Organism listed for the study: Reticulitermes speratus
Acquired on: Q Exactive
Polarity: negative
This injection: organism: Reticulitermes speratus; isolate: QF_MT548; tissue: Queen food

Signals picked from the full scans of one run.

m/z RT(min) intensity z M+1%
348.8611 9.53 5.4e5 - -
529.8055 9.53 4.2e5 - -
390.8727 9.53 2.0e5 1 26
507.8010 9.53 2.0e5 - -
498.7884 9.53 1.7e5 1 13
350.8597 9.53 1.2e5 - -
509.7999 9.53 1.2e5 1 22
496.7928 9.53 1.2e5 - -
320.8879 9.84 2.3e5 - -
325.1859 9.96 4.1e5 1 20
293.1808 9.99 1.5e5 1 17
348.8611 10.93 1.0e5 - -
469.7837 11.31 1.2e7 - -
511.7948 11.31 7.5e6 - -
500.7877 11.31 6.2e6 - -
529.8055 11.31 5.3e6 - -
352.8559 11.31 5.0e6 1 6
507.8016 11.31 2.0e6 - -
390.8733 11.31 1.6e6 - -
509.8009 11.31 1.5e6 1 21
348.8619 11.31 1.3e6 - -
496.7942 11.31 1.3e6 1 30
362.8780 11.31 6.9e5 1 26
379.8655 11.31 6.8e5 - -
350.8606 11.31 6.8e5 - -
366.9082 11.31 6.1e5 1 8
615.7190 11.31 3.9e5 - -
504.7829 11.31 3.4e5 - -
505.8063 11.31 3.4e5 1 23
351.8706 11.31 2.9e5 - -
494.7966 11.31 2.4e5 - -
338.8767 11.31 2.3e5 - -
388.8780 11.31 2.0e5 - -
521.8179 11.31 1.9e5 - -
309.8582 11.31 1.8e5 - -
290.8558 11.31 1.2e5 - -
274.8606 11.31 1.2e5 - -
306.8609 11.31 1.1e5 - -
475.8124 11.31 1.0e5 - -
348.8610 11.48 3.0e5 - -
